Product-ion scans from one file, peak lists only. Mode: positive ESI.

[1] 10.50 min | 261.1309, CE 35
```
237.9083/100
219.8977/58
243.2105/9
255.9188/9
243.1010/8
244.1807/6
238.9107/3
237.8700/3
243.0764/3
231.0617/2
242.1502/2
```

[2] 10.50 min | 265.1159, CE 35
```
152.0318/100
247.1439/20
229.1334/4
221.9610/3
247.2423/3
239.9716/3
153.0351/3
241.0020/2
```

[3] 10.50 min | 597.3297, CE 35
```
229.1545/100
588.3240/50
267.1087/48
316.1866/31
588.8250/28
362.1822/22
531.7822/21
249.0981/19
483.2557/17
508.2508/15
579.3191/15
540.7873/13
579.8179/13
557.3652/13
532.2834/12
380.1926/11
230.1582/10
430.7346/9
```

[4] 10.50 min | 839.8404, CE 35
```
808.8224/100
817.8276/94
809.3230/78
821.8301/78
830.8354/74
822.3292/71
818.3290/59
802.3249/37
793.3194/32
831.3361/29
822.8279/26
802.8262/25
793.8201/25
710.7979/24
809.8230/23
800.3161/19
799.8171/19
818.8301/16
```

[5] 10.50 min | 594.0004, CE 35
```
558.9856/100
559.3196/79
521.9750/64
522.3092/50
564.9890/38
559.6541/32
565.3229/30
515.9714/26
582.3260/25
581.9931/23
552.9814/21
516.3059/20
553.3169/18
522.6436/18
217.0820/15
576.3214/14
582.6589/12
565.6578/11
```

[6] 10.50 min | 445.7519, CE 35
```
436.7463/100
436.9964/93
217.0819/56
437.2459/55
189.0870/51
432.4937/45
432.2437/42
432.7439/31
419.4911/23
419.7413/20
437.4972/19
415.2391/16
414.9883/15
171.0765/13
419.9923/9
432.9942/9
288.1738/8
154.0499/8
```

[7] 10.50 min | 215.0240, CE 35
```
113.9638/100
153.0236/61
173.9974/32
192.0080/18
215.0240/17
197.0133/16
155.9868/11
210.0186/9
131.9743/8
96.9610/6
114.9714/5
173.8697/4
151.0078/2
```

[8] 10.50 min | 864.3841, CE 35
```
826.8678/100
818.3589/87
827.3691/82
753.3406/67
817.8627/59
753.8412/51
577.2824/49
744.8333/40
377.1661/39
744.3357/38
717.8224/34
781.3726/30
726.8272/30
762.3463/29
704.3096/26
718.3223/26
827.8705/22
762.8479/22
```

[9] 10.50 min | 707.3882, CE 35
```
605.8425/100
606.3440/55
698.3821/38
654.3935/27
548.3291/25
576.2616/24
698.8834/20
548.8305/13
539.3239/13
606.8455/13
689.3390/11
448.1670/11
341.1088/9
671.8693/9
655.3953/8
539.8248/7
634.3534/7
672.3729/6
```

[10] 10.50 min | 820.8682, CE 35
```
783.3520/100
783.8534/81
709.8250/71
700.8202/71
577.2829/68
701.3191/67
774.8460/59
774.3471/59
377.1664/55
710.3256/54
674.3068/47
665.3018/37
781.3733/34
674.8074/31
718.8308/30
665.8015/28
502.2506/27
765.8384/27
```

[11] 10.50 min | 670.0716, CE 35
```
644.0602/100
643.8098/79
644.3104/72
611.7998/28
644.5604/26
661.3124/26
611.5486/21
639.8044/18
661.5610/17
639.5565/15
612.0497/14
217.0820/11
612.3006/10
654.0678/9
640.0564/9
644.8122/9
636.8122/9
637.0626/8
```

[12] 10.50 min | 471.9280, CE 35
```
185.1283/100
157.1334/65
327.7001/62
363.2186/45
448.1671/39
380.6957/36
405.7632/35
345.1763/32
419.7604/31
453.0769/27
455.0999/25
328.2015/24
323.0722/22
313.7026/20
420.2617/20
349.2212/17
296.1641/16
430.1929/15
```

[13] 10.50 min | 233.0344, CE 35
```
233.0344/100
215.9715/11
215.0236/4
210.9504/3
215.1796/3
215.1421/2
214.9176/2
191.9411/2
215.0888/2
209.9515/2
173.9608/1
192.9399/1
215.1067/1
214.1071/1
191.9031/1
```

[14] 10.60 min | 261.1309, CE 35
```
237.9081/100
243.1007/48
219.8974/37
255.9185/13
217.1044/12
238.9449/6
243.2102/6
242.1042/5
261.1307/5
135.0024/5
249.9570/4
```

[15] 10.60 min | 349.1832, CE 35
```
349.1828/100
179.0366/31
172.1328/30
247.0993/26
175.0339/22
130.1222/14
305.1571/14
325.8704/13
321.0231/11
327.1831/9
280.8894/6
320.9244/5
322.0240/5
288.9540/5
302.9700/4
261.1295/4
320.8986/4
116.0701/3
```

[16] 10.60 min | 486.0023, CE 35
```
435.9018/100
354.6744/83
346.1610/79
337.1558/46
436.2355/41
355.1758/34
340.6769/34
319.1558/31
346.6624/31
459.2466/28
332.1637/26
305.1584/25
311.1438/19
385.2441/18
429.8981/15
337.6581/15
383.1855/13
297.1464/12
```

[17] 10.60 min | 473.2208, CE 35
```
441.2215/100
441.7226/40
442.2238/9
416.6786/6
415.7072/5
437.1811/5
464.2153/4
406.7019/3
373.1829/2
417.1800/2
```

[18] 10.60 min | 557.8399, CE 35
```
548.8344/100
549.3356/44
463.7814/40
485.3033/20
464.2829/17
171.1127/17
472.2945/16
342.2021/13
493.8158/13
433.2656/11
400.2498/11
485.8042/10
484.8102/8
359.2286/8
549.8368/8
263.1601/8
299.1601/8
472.7960/7
```

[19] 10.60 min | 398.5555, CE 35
```
345.8598/100
272.0824/90
232.9796/46
229.1546/38
354.8571/31
348.8535/28
346.1939/27
355.1913/23
349.1877/19
370.9921/19
383.2207/18
295.9598/11
170.0633/9
237.9724/7
380.9762/7
316.1865/6
380.1917/6
383.8887/6
```

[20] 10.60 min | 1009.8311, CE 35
```
951.6104/100
893.1913/98
951.4110/95
893.3912/91
892.9910/82
860.7803/73
951.8100/68
951.2114/67
860.5803/65
860.9806/55
893.5918/54
952.0100/44
861.1810/39
892.7916/36
919.0000/30
893.7918/30
984.1913/28
984.4409/28
```

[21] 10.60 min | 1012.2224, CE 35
```
863.7743/100
863.9739/95
863.5744/72
864.1737/67
896.3851/51
896.5852/49
864.3738/44
896.1851/43
896.7852/35
895.9852/32
863.3750/32
988.4339/22
896.9856/21
988.1839/20
831.3637/19
864.5736/19
954.8050/19
988.6836/18
```

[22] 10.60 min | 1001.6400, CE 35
```
974.9555/100
974.7063/90
975.2050/72
975.4549/37
974.4572/29
923.9354/17
924.1858/16
975.7049/16
924.4364/11
853.1924/11
657.2351/10
853.3924/9
852.9925/9
943.8229/8
853.5927/7
923.6856/7
944.0233/6
943.6225/5
```

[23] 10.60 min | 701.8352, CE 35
```
615.7924/100
616.2938/53
692.8297/19
601.7949/19
311.1333/17
693.3277/17
616.7942/11
602.2960/11
682.3261/9
590.3039/9
382.1704/8
283.1384/8
476.2604/7
677.8244/6
672.3112/5
673.3238/5
664.3184/5
693.8271/5
```

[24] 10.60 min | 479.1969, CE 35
```
182.0810/100
388.6599/51
165.0545/24
374.6625/18
389.1617/17
470.1911/12
295.1649/11
183.0844/7
458.2169/7
375.1632/6
470.6935/5
389.6609/4
147.0439/4
136.0756/4
456.1939/3
332.6633/3
397.2201/3
368.0913/3
```

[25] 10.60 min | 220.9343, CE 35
```
90.9762/100
198.0005/56
133.0856/43
165.0544/30
192.0624/25
202.0860/21
202.8950/17
203.1065/16
203.1429/15
192.0161/14
203.1177/12
203.1792/11
198.9277/11
175.0863/11
202.1068/11
192.1016/11
203.0812/11
89.0590/10
```

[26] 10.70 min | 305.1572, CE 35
```
175.0340/100
245.1380/33
145.0494/30
305.1569/18
227.1274/17
281.8742/13
287.1268/12
276.8967/12
125.0959/11
282.0658/11
287.2372/10
261.1310/9
247.0969/7
143.1066/7
282.9718/6
247.0126/6
265.0235/6
103.0387/6
```

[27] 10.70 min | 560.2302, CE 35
```
548.2229/100
548.5553/96
529.2157/78
410.1630/60
529.5499/57
548.8885/48
474.2013/42
474.5355/27
410.6645/23
529.8840/22
554.2262/20
535.2190/17
519.8839/16
549.2218/15
531.7058/15
539.5508/14
535.5533/14
520.2183/14
```

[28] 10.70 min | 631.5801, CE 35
```
611.3254/100
611.5752/98
611.8253/59
611.0775/40
612.0756/24
595.2841/16
623.0711/15
622.8218/14
559.3056/12
623.3209/10
595.7852/9
612.3259/8
615.8410/8
609.8156/8
606.7963/8
616.3457/8
609.5664/7
558.8111/7
```

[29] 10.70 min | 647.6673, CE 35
```
576.6301/100
576.9638/88
577.2974/43
570.6265/34
570.9606/33
636.3214/25
635.9885/23
571.2945/16
636.6542/15
612.9808/13
577.6310/12
613.3148/12
333.1663/8
630.3140/6
630.6474/6
351.1767/6
609.9856/6
613.6490/6
```

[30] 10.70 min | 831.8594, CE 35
```
822.8531/100
823.3543/44
702.8157/41
814.3454/25
703.3171/24
813.8477/22
785.3373/20
794.3423/20
803.3540/17
785.8377/15
599.2659/15
794.8440/14
814.8430/13
399.1485/13
720.8161/9
729.8214/6
652.2925/6
703.8170/5
```

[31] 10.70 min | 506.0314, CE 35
```
459.2457/100
488.3190/48
488.2567/33
459.9140/26
488.5904/24
482.2529/24
449.9140/19
482.5870/18
497.2759/15
497.0258/14
416.2304/13
401.2868/13
450.2483/13
489.3219/11
288.2028/11
481.2584/10
497.5264/9
488.9248/9
```

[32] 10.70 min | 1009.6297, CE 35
```
893.1914/100
951.4108/85
892.9911/83
893.3914/82
951.6102/79
860.7806/73
951.8099/64
860.5808/62
951.2117/57
860.9805/56
893.5913/53
952.0095/40
892.7917/37
861.1806/33
860.3808/33
984.4411/31
893.7919/30
984.1908/30
```

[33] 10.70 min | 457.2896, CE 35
```
448.2840/100
448.7854/39
426.7628/18
439.2787/18
389.0502/8
439.7806/8
449.2868/8
427.2640/7
371.7447/5
417.7579/4
342.2020/4
171.1126/3
362.7393/3
440.2826/3
440.0315/3
232.1651/3
363.2364/2
418.2594/2
```

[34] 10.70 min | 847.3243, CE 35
```
816.3053/100
816.8065/85
794.2919/65
807.2997/64
829.8143/63
829.3129/56
807.8009/52
825.3104/52
794.7935/46
785.2865/43
825.8116/39
785.7878/37
803.2976/31
817.3088/29
772.2787/27
830.3153/25
772.7795/24
803.7988/24
```

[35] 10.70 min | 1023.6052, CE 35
```
874.7567/100
874.5564/92
874.9565/83
906.9666/80
907.1668/80
907.3671/74
874.3563/73
907.5670/63
906.7668/62
875.1566/61
874.1563/47
907.7669/47
906.5663/45
875.3566/37
965.3871/26
907.9673/26
965.5875/23
841.9460/23
```

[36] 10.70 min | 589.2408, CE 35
```
564.2295/100
564.5640/77
410.1627/58
511.2118/49
511.5465/48
571.2296/43
571.5634/39
217.0809/34
554.8969/31
577.5652/29
554.2262/26
564.8978/25
558.2264/23
554.5604/23
189.0860/22
577.2339/22
410.6644/21
574.5644/20
```

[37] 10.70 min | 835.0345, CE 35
```
812.5757/100
812.7755/85
812.3757/83
780.1649/74
779.9645/72
780.3649/61
274.0895/53
812.9753/53
812.1757/42
779.7636/37
780.5662/30
813.1748/26
292.1001/23
657.2335/20
786.6852/16
780.7638/14
366.1373/13
759.6763/13
```

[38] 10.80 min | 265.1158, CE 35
```
152.0317/100
247.2419/20
205.0021/5
247.1696/5
246.2298/5
247.1446/4
135.1166/4
247.2054/4
247.8925/3
247.1060/3
109.1011/3
95.0855/3
265.1164/3
177.1637/3
153.0351/3
121.1011/2
149.1325/2
```

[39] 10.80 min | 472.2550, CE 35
```
342.2130/100
342.7143/34
261.0901/32
403.1373/28
233.0952/11
175.0341/9
343.2156/5
385.1270/5
463.2490/4
188.0739/4
361.0540/4
262.0933/3
463.7477/3
429.1159/2
444.9637/2
406.7070/2
```

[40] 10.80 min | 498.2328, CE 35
```
166.0858/100
415.6927/59
313.1542/58
406.6874/49
401.6953/35
480.2218/27
489.2268/25
407.1873/22
416.1942/21
397.6823/18
398.1762/15
402.1969/14
480.7210/14
351.1772/10
489.7252/10
314.1577/10
475.2295/8
167.0892/8
```

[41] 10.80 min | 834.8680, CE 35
```
812.5763/100
812.3765/86
812.7761/82
780.1655/74
779.9653/68
780.3657/55
274.0918/55
812.9762/52
812.1769/40
779.7651/34
780.5664/31
813.1759/25
657.2349/21
292.1024/20
780.7660/14
366.1392/12
786.6855/11
813.3767/11
```

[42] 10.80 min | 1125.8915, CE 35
```
951.6355/100
951.8350/90
1010.0538/87
1009.8554/84
951.4363/79
1009.6570/63
1010.2526/60
952.0342/60
919.2249/54
919.4250/48
919.0249/45
1010.4517/37
952.2334/31
919.6252/30
951.2390/28
1098.0087/28
1068.2743/26
1097.7588/24
```

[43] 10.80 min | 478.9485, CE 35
```
435.2502/100
229.1546/67
463.9476/58
366.7054/52
429.2466/47
467.2706/40
429.9106/32
467.9331/31
311.1893/31
464.2812/31
375.2187/31
435.9186/28
457.9386/23
425.9185/19
367.2070/19
458.2722/16
466.2608/16
379.2451/15
```

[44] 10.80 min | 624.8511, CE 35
```
559.3034/100
615.8460/54
559.8047/49
568.3085/46
490.2771/33
616.3450/33
568.8102/25
240.1343/19
606.8417/16
550.7933/14
550.2983/13
601.3086/11
560.3050/10
353.2180/10
335.2073/10
260.1969/10
517.2975/9
607.3406/9
```

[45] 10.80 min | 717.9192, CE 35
```
603.8451/100
597.3294/90
229.1545/67
708.9134/63
604.3465/59
597.8307/45
709.4134/36
316.1865/32
652.3716/31
653.8719/26
560.3294/20
621.3715/20
594.8398/19
652.8725/19
551.3235/18
557.3651/18
604.8476/17
686.4072/17
```

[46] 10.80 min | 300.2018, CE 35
```
283.1751/100
276.8967/8
106.0650/4
282.1343/4
276.8734/3
277.9043/2
284.1785/2
```

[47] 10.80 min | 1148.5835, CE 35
```
1108.0736/100
1108.5728/97
1109.0730/42
1082.5603/28
1083.0599/26
1107.5798/25
1117.0850/24
1116.5847/21
1131.5660/19
1131.0676/17
1117.5906/16
1049.4563/12
1083.5593/12
1132.0642/11
962.4243/10
1099.5643/10
1082.0649/10
1050.5625/10
```

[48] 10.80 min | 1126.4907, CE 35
```
951.6354/100
951.8345/91
1009.8553/86
951.4366/82
1010.0537/81
952.0335/64
1010.2522/61
1009.6577/58
919.2246/58
919.4245/52
919.0250/48
1010.4511/39
919.6244/33
951.2393/32
952.2330/31
1098.0088/31
1097.7594/30
1098.2587/26
```

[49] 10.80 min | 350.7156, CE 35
```
341.7102/100
342.2115/28
332.7051/15
320.1891/11
278.1782/11
171.1128/8
172.0968/6
333.2066/5
342.7128/4
269.1730/4
311.1839/3
189.1234/3
320.6906/3
286.6920/3
299.1601/3
154.0863/3
184.1207/2
```

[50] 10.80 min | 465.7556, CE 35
```
456.7502/100
457.2513/50
375.2235/14
457.7526/11
298.1184/6
426.1767/5
369.1554/5
276.1553/3
300.1554/3
376.2269/3
341.1604/2
```

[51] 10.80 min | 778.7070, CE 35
```
767.0304/100
734.6918/99
767.3631/90
735.0247/86
751.7008/71
752.0341/71
767.6962/48
735.3582/46
734.3614/42
766.6998/42
752.3677/39
751.3703/28
763.0309/27
763.3636/26
735.6916/18
768.0295/18
729.0214/17
728.6885/17
```

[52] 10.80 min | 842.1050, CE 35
```
814.7649/100
815.0976/99
815.4313/54
814.4342/37
830.4255/22
815.7646/21
830.0934/19
820.7713/15
830.7586/14
820.4377/10
821.1052/8
812.4195/7
831.0909/7
812.7524/7
756.7196/6
759.3896/6
719.0249/6
829.7640/5
```

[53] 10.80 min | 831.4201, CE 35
```
789.3729/100
600.3348/83
758.3839/65
749.3800/53
687.3666/50
722.8668/41
749.8809/40
758.8861/32
790.3763/27
723.3678/25
774.3977/25
713.8612/24
532.2726/24
661.3139/23
740.3723/21
601.3390/19
487.2510/18
714.3615/18
```

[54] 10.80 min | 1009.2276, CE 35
```
893.1919/100
951.6113/87
893.3922/77
951.4112/74
892.9913/69
951.2111/66
951.8111/62
860.7812/56
893.5924/55
860.9820/51
860.5811/51
952.0104/43
861.1810/38
892.7909/29
919.0006/28
919.1997/28
951.0122/27
893.7921/24
```

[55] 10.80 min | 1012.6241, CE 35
```
863.7740/100
863.9743/92
864.1745/80
863.5740/70
896.5856/69
896.3851/66
896.1849/57
896.7858/47
864.3743/46
988.1831/29
896.9859/29
895.9848/27
955.0037/26
863.3746/26
864.5753/25
954.8042/25
954.6046/22
988.4333/21
```

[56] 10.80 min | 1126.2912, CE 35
```
951.6345/100
951.8334/82
1010.0537/80
1009.8546/80
951.4358/72
1010.2517/62
919.2237/60
952.0334/56
1009.6566/55
919.0238/50
919.4237/46
1010.4500/35
1098.0082/33
1097.7589/31
952.2326/30
919.6239/29
951.2377/28
1068.2737/26
```

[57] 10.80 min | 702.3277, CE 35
```
476.2598/100
477.2627/22
616.2843/20
616.7857/11
287.1478/9
304.1744/8
591.2870/4
573.2765/4
693.3213/3
617.2872/3
682.3250/3
478.2655/2
311.1328/2
693.8224/2
```

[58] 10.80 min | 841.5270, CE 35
```
744.4942/100
744.6607/87
793.0101/80
744.3281/77
793.1768/66
793.3438/61
792.8434/58
744.8271/57
717.4847/41
744.1616/40
717.3187/39
793.5103/32
744.9934/28
717.6513/28
792.6766/22
717.8184/19
793.6769/17
820.1649/17
```

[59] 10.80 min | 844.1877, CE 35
```
719.9799/100
720.1462/93
719.8134/68
747.1563/66
747.3229/66
720.3130/65
747.4895/60
746.9893/55
720.4795/47
719.6466/38
823.5601/36
747.6552/35
796.0054/34
746.8226/34
823.3598/31
795.8384/30
823.1585/29
795.6719/26
```

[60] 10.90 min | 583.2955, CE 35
```
455.2475/100
574.2486/24
583.2942/18
509.2580/17
456.2506/13
574.7478/12
565.2849/11
381.2108/9
565.7397/8
565.2417/7
395.1784/5
566.2382/4
437.2366/4
363.1996/4
413.1889/3
562.5114/3
321.1417/3
575.2505/3
```

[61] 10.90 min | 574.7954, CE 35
```
509.9581/100
566.2234/80
500.9589/74
510.2914/69
437.1812/51
566.0381/42
566.2887/35
501.2929/33
472.2618/32
554.5422/32
528.9651/30
515.9651/29
554.7925/28
500.2960/27
481.7158/25
529.2984/21
503.9547/21
565.7899/21
```

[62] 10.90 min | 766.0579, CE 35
```
739.0531/100
739.3857/93
659.3645/61
739.7193/51
738.7224/41
659.8647/37
615.8485/35
658.8697/30
752.2878/25
616.3487/20
754.3814/20
740.0527/20
615.3537/19
481.7160/18
754.7142/18
606.8445/17
745.0594/16
650.3603/13
```

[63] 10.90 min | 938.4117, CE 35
```
841.7142/100
841.8805/100
793.1978/96
919.2249/91
793.3646/91
842.0470/91
878.6093/79
919.0249/76
919.4253/74
793.0309/73
878.4088/72
841.5479/70
878.8097/66
793.5312/59
890.3969/56
845.9980/54
846.1976/53
842.2127/52
```

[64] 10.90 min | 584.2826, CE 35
```
551.2709/100
551.5209/79
575.5246/76
575.7741/65
522.6053/54
564.0279/53
551.0226/48
522.9392/46
564.2781/46
551.7711/43
576.0242/40
575.2767/26
566.9273/26
564.5284/26
563.7796/25
523.2731/20
552.0210/20
567.2633/20
```

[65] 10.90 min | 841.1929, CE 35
```
744.4948/100
793.0108/92
793.1774/85
744.6612/83
744.3286/79
793.3440/68
792.8440/61
744.8279/56
793.5106/47
717.4858/46
717.3195/42
744.1623/37
744.9946/34
717.6524/31
793.6772/25
792.6782/21
790.0096/19
717.1533/19
```

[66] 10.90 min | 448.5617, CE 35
```
437.2118/100
436.8826/56
404.2164/20
439.2790/16
230.0773/14
343.1606/13
404.8750/13
437.8798/12
427.8809/8
439.7799/6
133.0603/6
326.1340/6
247.1027/4
212.0660/4
405.2073/3
428.2135/3
431.2087/2
```

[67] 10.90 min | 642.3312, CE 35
```
621.3328/100
620.9984/86
604.6361/86
604.9705/79
539.7976/74
424.2021/70
573.2622/67
251.1501/62
630.6520/56
630.9860/55
605.3042/43
540.2991/36
621.6667/36
380.1927/36
496.2818/30
424.7037/28
631.3203/27
530.7925/17
```

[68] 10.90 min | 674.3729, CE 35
```
616.3516/100
616.6852/97
530.8038/84
646.3888/79
623.8428/46
617.0193/46
416.2502/44
531.3052/43
645.3635/36
549.7886/35
624.3443/32
662.6970/31
647.3914/28
398.2393/27
656.6887/24
516.8062/22
550.2894/22
645.6953/21
```

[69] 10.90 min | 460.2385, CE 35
```
437.1811/100
351.7055/54
351.9562/46
445.9198/40
187.0713/36
339.1314/33
433.7417/30
348.1368/29
433.4914/27
290.1458/27
368.1436/26
377.1492/24
359.1388/22
438.1839/18
439.9140/17
401.4814/15
446.2535/14
380.2269/14
```

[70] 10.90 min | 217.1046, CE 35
```
176.9719/100
198.1125/64
200.1279/41
200.0913/17
126.0915/16
171.1490/16
155.0702/14
189.1021/13
194.0024/13
170.1175/12
199.9879/12
170.0962/12
200.0706/11
190.0861/10
194.9406/10
133.1010/9
84.0806/9
208.0140/8
```

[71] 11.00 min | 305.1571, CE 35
```
175.0341/100
287.2366/11
275.1253/11
305.1567/10
176.0374/6
287.1264/6
281.8746/5
261.1307/4
261.1105/4
276.8966/4
287.0877/4
221.1535/4
269.2267/4
282.9719/3
265.0235/3
207.1378/3
287.2002/2
176.0658/2
```

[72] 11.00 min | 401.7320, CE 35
```
385.2442/100
234.1235/48
393.2187/44
262.1183/28
384.7052/28
392.7267/26
336.1845/25
385.2077/18
386.2477/17
383.3308/15
132.1018/14
393.7199/13
322.1870/10
336.6863/7
365.3202/6
384.2128/6
235.1270/5
379.2216/4
```

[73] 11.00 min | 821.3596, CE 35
```
783.8435/100
701.3117/67
784.3451/63
774.8379/58
710.3168/46
701.8128/38
577.2829/37
377.1665/37
775.3392/34
710.8187/31
781.3722/31
665.7932/28
674.7992/26
617.2776/24
599.2663/23
732.3051/22
692.3131/22
719.3228/22
```

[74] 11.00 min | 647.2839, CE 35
```
335.1359/100
336.1392/11
603.2812/8
500.2019/5
568.1360/4
601.2644/2
604.2843/2
```
